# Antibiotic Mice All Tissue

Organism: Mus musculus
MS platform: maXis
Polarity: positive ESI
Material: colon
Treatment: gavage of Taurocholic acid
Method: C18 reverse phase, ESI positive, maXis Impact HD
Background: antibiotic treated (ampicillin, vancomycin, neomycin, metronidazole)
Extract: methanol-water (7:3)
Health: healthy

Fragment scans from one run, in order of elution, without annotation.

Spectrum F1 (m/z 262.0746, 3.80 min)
strong (>30%): 170.0802
medium (5-30%): 226.0211 202.0538 174.0902 130.0304 128.0651 116.0091 114.0362 113.0048 112.0168 102.0367 91.0559 86.0044 84.0445

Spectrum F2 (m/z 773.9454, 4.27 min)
strong (>30%): 481.2803 480.2766
medium (5-30%): 516.2898 499.2911 498.2871 482.2796 463.2708 462.2681 126.0211
weak (<5%): 500.2918 464.2627 450.2713 355.2642 319.2425

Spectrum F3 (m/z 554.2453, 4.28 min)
strong (>30%): 554.2463 536.2346
medium (5-30%): 537.2294 519.2530 518.2297 462.2663 337.2569 319.2432 227.1679 222.0806 161.1303 148.0003 146.0608 126.0197

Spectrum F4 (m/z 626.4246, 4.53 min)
strong (>30%): 623.0301
medium (5-30%): 624.0362 622.9781 622.0356 542.0052 541.0059 295.1951 203.0252 201.1438 170.9754 147.0420 146.0570 136.0755 133.0672

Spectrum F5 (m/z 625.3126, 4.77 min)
strong (>30%): 623.0319 622.0281
medium (5-30%): 558.0123 540.0057 393.9731
weak (<5%): 559.0229 540.9982 477.9869 475.9909 456.9907 455.9871 415.9763 331.9610 245.9383

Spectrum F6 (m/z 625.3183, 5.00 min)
strong (>30%): 623.0342 622.0291
medium (5-30%): 540.0082 477.9878
weak (<5%): 559.0245 558.0155 541.0071 478.9836 475.9927 455.9850 413.9737 353.9622 351.9590 331.9567

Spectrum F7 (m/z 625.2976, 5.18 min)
strong (>30%): 622.0300
medium (5-30%): 623.0310 558.0175 540.0063 477.9832 393.9789
weak (<5%): 542.0150 541.0030 475.9923 416.9774 413.9756 287.9498 269.9377 245.9419

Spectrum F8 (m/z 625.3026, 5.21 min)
strong (>30%): 622.0291
medium (5-30%): 623.0327 558.0120 541.0023 540.0067 477.9904
weak (<5%): 478.9886 475.9872 455.9918 393.9631 353.9586 289.9471 287.9510 125.9911

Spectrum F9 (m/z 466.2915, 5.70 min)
strong (>30%): 184.0756
medium (5-30%): 384.8877 283.2344 236.9703 185.0808 173.1358 166.0654 124.9979 116.0649 104.1081 95.0504 85.0676

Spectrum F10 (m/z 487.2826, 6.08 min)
strong (>30%): 431.2172 104.1071
medium (5-30%): 285.2422 146.9817
weak (<5%): 450.2921 432.2226 387.1893 311.2556 286.2489 216.9751 203.0098 184.0746 105.1124 86.0957

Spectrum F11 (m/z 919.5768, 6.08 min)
strong (>30%): 468.3065
medium (5-30%): 469.3093 184.0727 104.1066
weak (<5%): 898.4454 490.2866 490.1429 470.3029 468.2119 468.1794 468.1079 450.2979 431.2258 311.2494

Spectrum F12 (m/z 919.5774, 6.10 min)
strong (>30%): 469.3114 468.3079
medium (5-30%): 490.2912 431.2070 184.0729 104.1086
weak (<5%): 487.2990 468.2283 450.3032 428.3779 412.1053 228.0961

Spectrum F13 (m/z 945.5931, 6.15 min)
strong (>30%): 494.3239 184.0728
medium (5-30%): 496.2392 495.3257
weak (<5%): 497.2228 496.3307 495.2583 494.2017 492.2802 490.2807 476.3109 474.2529 452.2838 185.0760

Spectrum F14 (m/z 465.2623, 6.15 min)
strong (>30%): 184.0730
medium (5-30%): 285.2476 173.1343 155.0158 125.0004 104.1068
weak (<5%): 228.9423 223.1220 199.0417 183.9328 149.1365

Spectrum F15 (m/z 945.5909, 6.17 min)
strong (>30%): 494.3217 184.0732
medium (5-30%): 496.2465 495.3233 476.3159
weak (<5%): 881.4703 880.4307 516.2969 496.3403 474.2688 452.2897 434.2679 311.2552 185.0741

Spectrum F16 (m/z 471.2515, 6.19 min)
strong (>30%): 431.2190 184.0728
medium (5-30%): 468.3062 465.1888 447.1819 432.2219 413.2013 311.2568 195.0078 145.9984 104.1049
weak (<5%): 448.1710 351.2438 333.2404

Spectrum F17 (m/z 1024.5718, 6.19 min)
strong (>30%): 453.2737 452.2758 311.2537
medium (5-30%): 516.3384 516.3110 496.2326 494.3268 474.2637 454.2723 435.2806 434.2638 312.2671 184.0715
weak (<5%): 495.3093

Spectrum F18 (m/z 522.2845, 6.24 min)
strong (>30%): 476.3123 184.0738 104.1073
medium (5-30%): 495.3368 494.3287 494.2129 493.1737 492.2219 477.3233 433.1435 337.2721 330.0313
weak (<5%): 520.3274 88.0408

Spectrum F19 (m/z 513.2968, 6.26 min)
strong (>30%): 457.2312 104.1064
medium (5-30%): 476.3136 458.2330 311.2578 146.9820
weak (<5%): 477.3142 476.2337 447.1765 312.2534 240.0945 184.0726 105.1102 86.0956

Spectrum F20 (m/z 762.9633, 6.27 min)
strong (>30%): 517.3043 516.3037 494.3215 104.1061
medium (5-30%): 518.3058 495.3248 476.3143 458.1714 457.2246 457.1765 302.0486 285.0454 184.0737 86.0962

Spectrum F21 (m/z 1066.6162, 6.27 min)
strong (>30%): 495.3265 494.3208
medium (5-30%): 517.2991 516.3053 496.3362 184.0757 104.1086
weak (<5%): 616.2269 495.2552 494.2315 476.3348 476.3062 457.2219 290.1270

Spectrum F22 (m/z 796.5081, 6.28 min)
strong (>30%): 516.3076 457.2314 104.1064
medium (5-30%): 517.3057 494.3464 458.2307 184.0745
weak (<5%): 607.3818 518.3079 517.2444 459.2469 203.0536 198.0925 186.0930

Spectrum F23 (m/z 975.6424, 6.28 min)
strong (>30%): 494.3258 184.0742
medium (5-30%): 975.6550 516.3176 495.3306 494.2643 483.3442 482.3162 476.3264 104.1085
weak (<5%): 457.2202 280.2412

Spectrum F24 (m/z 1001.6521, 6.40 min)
strong (>30%): 521.3481 520.3366 482.3257
medium (5-30%): 526.2873 522.3530 516.3057 505.3148 504.3085 502.2975 483.3288 478.3027 361.2740 184.0705 104.1072

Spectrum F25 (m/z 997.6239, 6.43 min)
strong (>30%): 520.3377
medium (5-30%): 545.3422 544.3328 543.3510 542.3205 522.3574 522.3284 521.3466 482.3219 184.0726 104.1064
weak (<5%): 521.2646 520.2814 480.2560

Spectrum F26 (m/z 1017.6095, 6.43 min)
strong (>30%): 520.3414
medium (5-30%): 1014.6359 542.3259 521.3412 520.2802 495.3198 494.3253 184.0730 104.1077
weak (<5%): 1013.6872 567.3397 564.2915 543.3189 521.1980

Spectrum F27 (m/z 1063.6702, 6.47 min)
strong (>30%): 1063.6709 544.3384 543.3257 542.3226 521.3449 520.3389 104.1079
medium (5-30%): 1061.6611 568.3383 566.3229 546.3480 545.3441 483.2475 184.0759

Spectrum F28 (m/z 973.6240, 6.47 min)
strong (>30%): 520.3387
medium (5-30%): 521.3438 184.0719
weak (<5%): 542.3252 523.3470 522.3414 504.3116 502.3294 313.2756 313.2361 149.0715 104.1064

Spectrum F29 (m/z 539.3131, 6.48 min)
strong (>30%): 483.2486 104.1074
medium (5-30%): 484.2569 184.0769
weak (<5%): 502.2465 483.1644 339.2850 337.2697 240.0971 155.0128 146.9838 130.0886 105.1077 86.0960

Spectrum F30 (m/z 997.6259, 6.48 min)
strong (>30%): 544.3391 542.3217 521.3376 520.3352
medium (5-30%): 545.3450 543.3237 526.3403 521.2877 520.2571 483.2449 477.2788 187.1092 184.0717 104.1066

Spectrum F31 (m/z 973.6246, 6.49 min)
strong (>30%): 520.3417
medium (5-30%): 522.3574 521.3445 502.3356 339.3024 313.2734 184.0726 104.1073
weak (<5%): 520.2433 483.2639 454.2938 318.1661 213.1385 105.1033

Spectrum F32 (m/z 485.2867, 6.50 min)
strong (>30%): 313.2726 184.0738
medium (5-30%): 441.2411 314.2798 257.2454 247.0571 221.2312 173.0247 155.0098 153.1242 124.9992 104.1053 98.9836 87.1022

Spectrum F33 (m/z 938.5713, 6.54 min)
strong (>30%): 454.2908 436.2788 313.2727
medium (5-30%): 455.2973 437.2834 393.2426 314.2765 216.0611
weak (<5%): 484.2767 477.2858 476.2701 282.2850 155.0099 142.0267

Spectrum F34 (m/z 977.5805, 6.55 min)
strong (>30%): 496.3394 454.2941 313.2736 184.0735
medium (5-30%): 524.2975 521.3417 520.3364 497.3443 455.2942 437.2855 436.2837 339.2939 314.2755
weak (<5%): 518.3195

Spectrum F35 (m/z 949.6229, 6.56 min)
strong (>30%): 496.3415 184.0735
medium (5-30%): 497.3443 185.0776
weak (<5%): 498.3476 494.3391 478.3314 462.3022 186.0736

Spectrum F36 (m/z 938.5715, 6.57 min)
strong (>30%): 454.2927 436.2820 313.2748
medium (5-30%): 518.3230 476.2764 455.2963 437.2883 393.2413 314.2765 216.0655 184.0712
weak (<5%): 496.3427 394.2362 282.2799

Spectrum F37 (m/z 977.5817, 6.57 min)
strong (>30%): 496.3375 454.2932 313.2728 184.0728
medium (5-30%): 524.3030 520.3376 518.3257 497.3483 455.2966 437.2893 436.2827 393.2448 185.0789
weak (<5%): 314.2720

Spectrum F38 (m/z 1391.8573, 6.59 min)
strong (>30%): 454.2915
medium (5-30%): 908.5796 907.5788 455.2927 454.2214 436.2837
weak (<5%): 518.3192 496.3413 480.3068 476.2769 456.2919 314.2774 313.2714 184.0758

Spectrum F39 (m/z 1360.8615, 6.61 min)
strong (>30%): 455.2871 454.2912
medium (5-30%): 908.5608 907.5736 518.3179 497.3296 496.3337 454.2230 454.1743 436.2895
weak (<5%): 1202.1296 912.5700 909.5781 456.3032

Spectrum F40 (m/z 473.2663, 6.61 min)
strong (>30%): 433.2310
medium (5-30%): 415.2287 313.2741 194.9971 164.0139 145.9988
weak (<5%): 434.1801 368.2964 308.9536 258.9764 196.1321

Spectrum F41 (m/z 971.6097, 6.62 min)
strong (>30%): 518.3212 496.3379
medium (5-30%): 520.3274 519.3247 497.3423 459.2601 184.0744 104.1074
weak (<5%): 521.3444 478.3302 460.2611 313.2592 185.0800 121.0894

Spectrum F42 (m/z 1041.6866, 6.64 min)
strong (>30%): 546.3570 497.3440 496.3381
medium (5-30%): 1041.6869 599.4444 547.3559 518.3221 184.0736 104.1073
weak (<5%): 548.3550 520.3375 519.3290 498.3471 459.2573

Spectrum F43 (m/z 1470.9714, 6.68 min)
strong (>30%): 992.6741 991.6744
medium (5-30%): 993.6905 496.3377
weak (<5%): 994.6891 993.5663 992.4976 991.5411 991.4145 599.4309 497.3493 496.3011

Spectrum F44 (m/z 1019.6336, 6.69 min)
strong (>30%): 1017.6855 522.3563 497.3391 496.3393
medium (5-30%): 1016.6656 1015.6841 1014.6620 523.3563 519.3283 518.3219 184.0722 104.1083
weak (<5%): 546.3619 520.3373

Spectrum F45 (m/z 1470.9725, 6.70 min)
strong (>30%): 992.6739 991.6738
medium (5-30%): 993.6827 496.3400
weak (<5%): 1470.9877 995.7009 994.6972 497.3379

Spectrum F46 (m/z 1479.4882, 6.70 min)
strong (>30%): 992.6751 991.6765 496.3434
medium (5-30%): 994.7006 994.6540 993.6786 522.3607 497.3440
weak (<5%): 1043.7380 995.6913 991.5480 976.6237 519.3452 518.3175

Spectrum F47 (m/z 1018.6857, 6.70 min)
strong (>30%): 1018.6936 1014.6539 522.3550 518.3259 496.3417
medium (5-30%): 1016.6673 1015.6654 523.3578 520.3265 519.3229 498.3414 497.3443 184.0703 104.1055

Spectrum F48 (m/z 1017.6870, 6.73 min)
strong (>30%): 1017.6951 522.3544 518.3219 496.3389 184.0728
medium (5-30%): 1014.6631 1013.6514 524.3632 523.3605 519.3242 497.3429 185.0756 104.1075
weak (<5%): 520.3316

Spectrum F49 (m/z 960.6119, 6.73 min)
strong (>30%): 481.3116 480.3074 339.2878
medium (5-30%): 463.3013 462.2982 340.2911 184.0726
weak (<5%): 522.3554 496.3365 482.3141 419.2544 308.2931 216.0617 198.0512

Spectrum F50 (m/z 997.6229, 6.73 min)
strong (>30%): 522.3531 518.3206 498.3446 497.3410 496.3391 184.0724 104.1069
medium (5-30%): 994.6732 993.6815 523.3599 520.3314 519.3253 499.3514 459.2473

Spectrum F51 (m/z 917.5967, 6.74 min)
strong (>30%): 480.3083 438.2982 339.2881
medium (5-30%): 481.3121 463.3012 462.2986 439.3014 419.2562 340.2915
weak (<5%): 482.3136 440.3103 420.2818 308.2938 216.0614

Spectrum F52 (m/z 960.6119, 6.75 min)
strong (>30%): 480.3085 339.2892
medium (5-30%): 522.3560 482.3147 481.3114 462.2971 340.2925 184.0728
weak (<5%): 523.3575 496.3380 463.2997 419.2531 308.2956 216.0638

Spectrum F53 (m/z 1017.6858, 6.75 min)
strong (>30%): 1017.6888 522.3546 496.3387 184.0739
medium (5-30%): 625.4571 540.3731 523.3640 518.3251 498.3579 497.3458 438.2964 339.2912 104.1080
weak (<5%): 480.3169

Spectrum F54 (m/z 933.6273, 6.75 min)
strong (>30%): 496.3385
medium (5-30%): 497.3445 184.0736 104.1073
weak (<5%): 502.2891 498.3427 496.2238 480.3058 479.3189 478.3268 454.2859 438.2958

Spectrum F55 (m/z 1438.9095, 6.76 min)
strong (>30%): 522.3537 480.3094
medium (5-30%): 960.6105 959.6133 523.3581 502.2888 496.3434 482.3071 481.3141 438.2991
weak (<5%): 917.6356 524.3538 518.3199 480.2155

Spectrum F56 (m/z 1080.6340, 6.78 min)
strong (>30%): 480.3074
medium (5-30%): 482.3166 481.3096 463.3044 462.2960 339.2901
weak (<5%): 523.3519 522.3508 502.3049 496.3329 460.2950 419.2564 340.2908 184.0734

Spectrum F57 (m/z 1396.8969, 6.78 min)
strong (>30%): 522.3559 480.3080
medium (5-30%): 960.6061 959.6519 959.6210 918.6031 917.6025 524.3602 523.3577 518.3215 496.3303 481.3002 438.2944
weak (<5%): 961.6717

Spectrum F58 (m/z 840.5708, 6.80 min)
strong (>30%): 544.3375 485.2658 104.1063
medium (5-30%): 545.3530 522.3608 486.2708 184.0758 105.1103
weak (<5%): 441.2383 358.8415 131.0698

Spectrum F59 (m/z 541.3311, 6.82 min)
strong (>30%): 485.2630 104.1066
medium (5-30%): 486.2646 146.9811
weak (<5%): 541.3298 504.3430 485.0883 353.3011 339.2911 339.2408 279.2627 240.0963 184.0747 86.0946

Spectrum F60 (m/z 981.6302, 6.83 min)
strong (>30%): 544.3358 522.3521 104.1091
medium (5-30%): 546.3509 545.3351 523.3698 504.3452 496.3374 485.2540 482.3555 184.0742

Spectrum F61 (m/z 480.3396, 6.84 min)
strong (>30%): 184.0737 124.9995 104.1072
medium (5-30%): 480.3424 339.2889 240.0976 185.0755 181.0249 86.0957
weak (<5%): 340.2939 308.2959 182.0281 166.0657 105.1098

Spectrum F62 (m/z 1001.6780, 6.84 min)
strong (>30%): 522.3564 480.3455
medium (5-30%): 1001.6930 524.3649 523.3586 483.3592 482.3605 481.3479 184.0734 104.1056
weak (<5%): 544.3414 505.3525 504.3398 484.3659

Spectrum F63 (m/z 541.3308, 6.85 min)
strong (>30%): 485.2635 104.1069
medium (5-30%): 486.2672 146.9818
weak (<5%): 505.3441 504.3469 504.2868 485.1709 354.3108 353.3080 339.2946 240.1039 184.0704 86.0957

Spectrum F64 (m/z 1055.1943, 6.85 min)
strong (>30%): 522.3565
medium (5-30%): 1044.7085 1043.7145 607.4650 545.3339 544.3427 530.2962 525.3613 524.3586 523.3575 522.2347 466.3247 454.2881 341.2996

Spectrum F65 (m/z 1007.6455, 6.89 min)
strong (>30%): 544.3343 522.3494 480.3439
medium (5-30%): 548.3697 548.2932 546.3361 545.3401 523.3673 523.3409 502.3267 482.3531 481.3404 339.2838 104.1084

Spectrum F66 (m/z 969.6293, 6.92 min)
strong (>30%): 506.3212 464.3096 365.3038
medium (5-30%): 522.3516 510.3573 508.2736 507.3266 502.3267 488.3090 486.2968 465.3163 366.3045 184.0716 104.1114

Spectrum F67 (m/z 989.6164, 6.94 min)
strong (>30%): 464.3120
medium (5-30%): 526.3196 523.3573 522.3524 466.3176 465.3173 421.2752 341.3046 292.2984
weak (<5%): 508.3041 480.3417 446.3055 310.3121 184.0729

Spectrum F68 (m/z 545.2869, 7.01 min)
strong (>30%): 184.0739
medium (5-30%): 530.3615 461.2679 341.3071 104.1072
weak (<5%): 530.2928 477.2362 443.2482 365.3078 342.3030 258.1126 207.9986 185.0758 86.0967

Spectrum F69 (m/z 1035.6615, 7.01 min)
strong (>30%): 511.3585 510.3543
medium (5-30%): 512.3648 508.3743 508.3295 506.3186 104.1083
weak (<5%): 527.3163 526.3074 509.3821 507.3239 488.3228 341.2938 184.0664

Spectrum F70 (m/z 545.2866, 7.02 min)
strong (>30%): 184.0732
medium (5-30%): 530.3588 461.2610 104.1066
weak (<5%): 477.2223 443.2476 342.3064 341.3019 258.1076 207.9978 185.0772

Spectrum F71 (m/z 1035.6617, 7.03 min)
strong (>30%): 510.3541
medium (5-30%): 511.3569 509.3772 508.3759 507.3669 506.3616 506.3250 104.1072
weak (<5%): 526.3130 507.3144 492.3411 366.3055 365.2932 341.3041

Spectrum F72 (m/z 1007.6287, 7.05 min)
strong (>30%): 482.3285 341.3057
medium (5-30%): 526.3214 484.3307 483.3323 342.3083
weak (<5%): 527.3224 510.3529 508.2912 464.3190 421.2672 339.2879 122.0015 106.0509

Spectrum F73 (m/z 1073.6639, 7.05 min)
strong (>30%): 548.3683 548.2939
medium (5-30%): 550.3713 550.2828 549.3719 549.2978 526.3116 341.3046 184.0735 104.1066
weak (<5%): 550.3152 508.3094 461.2682 342.3096

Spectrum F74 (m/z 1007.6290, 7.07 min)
strong (>30%): 482.3214 341.3044
medium (5-30%): 526.3087 483.3260 342.3092 341.2438
weak (<5%): 484.3296 480.3186 465.3275 464.3184 421.2628 310.3067 198.0505 180.0307

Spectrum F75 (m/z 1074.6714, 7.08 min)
strong (>30%): 548.3710 548.2951
medium (5-30%): 552.3272 550.3828 550.3038 549.3764 549.3026 526.3146 421.2782 341.3063 184.0730
weak (<5%): 548.2030 534.3167 508.3161

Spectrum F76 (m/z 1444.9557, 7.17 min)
strong (>30%): 483.3275 482.3240
medium (5-30%): 964.6445 963.6352
weak (<5%): 966.6458 965.6588 964.5501 963.5421 504.3174 484.3365 483.2500 465.3138 464.3096 341.3098

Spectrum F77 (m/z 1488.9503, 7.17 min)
strong (>30%): 482.3271
medium (5-30%): 964.6659 963.6232 525.3820 524.3788 504.3102 484.3050 483.3318
weak (<5%): 1007.6194 985.6291 964.6356 536.3686 506.3639 484.2317

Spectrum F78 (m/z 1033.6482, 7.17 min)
strong (>30%): 482.3258 341.3055
medium (5-30%): 554.3444 552.3407 549.3922 548.3700 548.2971 526.2881 504.2993 483.3275 482.2693 464.3069 343.3098 342.3158

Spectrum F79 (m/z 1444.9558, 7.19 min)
strong (>30%): 482.3239
medium (5-30%): 964.6523 963.6432 484.3286 483.3281
weak (<5%): 965.6371 964.5757 963.5726 963.5253 504.2895 465.3215 464.3201 341.3112

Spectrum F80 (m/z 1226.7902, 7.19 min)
strong (>30%): 482.3235
medium (5-30%): 985.6210 965.6443 964.6133 963.6462 741.5402 524.3731 505.3128 504.2924 484.3194 483.3289 341.3148
weak (<5%): 747.6063 387.2870

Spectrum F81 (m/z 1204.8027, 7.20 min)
strong (>30%): 482.3260
medium (5-30%): 964.6628 963.6465 484.3391 483.3220
weak (<5%): 965.6820 965.6306 720.5525 482.2597 464.3036

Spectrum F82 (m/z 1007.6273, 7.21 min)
strong (>30%): 524.3719 482.3243 341.3043 184.0737
medium (5-30%): 526.3046 525.3774 483.3267 464.3179 342.3038 185.0787
weak (<5%): 527.3171 522.3538 465.3174 421.2730

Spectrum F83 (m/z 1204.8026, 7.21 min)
strong (>30%): 482.3246
medium (5-30%): 965.6507 964.6509 963.6381 483.3264 464.3204
weak (<5%): 964.5947 963.5220 720.5400 485.3395 484.3324 482.2226 341.3049 184.0691

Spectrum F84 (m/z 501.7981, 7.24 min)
strong (>30%): 461.2633
medium (5-30%): 462.2700 443.2481 341.3070
weak (<5%): 477.2315 461.1948 444.2582 382.2323 381.2905 342.3054 195.0033 164.0052 145.9970 120.9700

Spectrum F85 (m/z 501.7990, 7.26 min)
strong (>30%): 461.2648
medium (5-30%): 462.2712 443.2497 341.3061
weak (<5%): 486.3097 444.2553 264.2609 203.0900 195.0838 195.0015 176.9955 164.0103 146.0007 120.9653

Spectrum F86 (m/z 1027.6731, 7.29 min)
strong (>30%): 546.3568 524.3702
medium (5-30%): 548.3038 547.3574 525.3817 506.3541 184.0731 104.1071
weak (<5%): 1014.1164 728.5555 725.5500 548.3619 523.3587 504.3075

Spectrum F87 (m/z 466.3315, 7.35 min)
strong (>30%): 312.3252 295.3154 294.3149
medium (5-30%): 155.0075 111.1180 104.1066 102.9497 91.0600 85.0256 84.0822
weak (<5%): 392.2689 98.9863

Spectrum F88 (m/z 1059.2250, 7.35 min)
strong (>30%): 1047.7399 546.3566 524.3735
medium (5-30%): 1049.7421 1048.7336 550.3992 547.3524 526.3873 525.3850
weak (<5%): 627.5240 524.2747 496.3231 482.3358 104.1092

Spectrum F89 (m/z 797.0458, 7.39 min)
strong (>30%): 547.3541 546.3501 524.3690
medium (5-30%): 548.3602 526.3793 525.3776 524.2742 506.3615 487.2737 184.0704 104.1061

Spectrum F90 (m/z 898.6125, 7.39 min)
strong (>30%): 546.3548
medium (5-30%): 547.3552 487.2783 104.1067
weak (<5%): 549.3605 548.3618 546.2120 488.2818 372.3126 184.0713

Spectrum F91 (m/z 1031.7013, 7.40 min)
strong (>30%): 525.3709 524.3691
medium (5-30%): 550.3813 547.3560 546.3572 184.0785
weak (<5%): 732.5650 548.3616 526.3853 508.3361 487.3108 185.0732 104.1061 104.0826
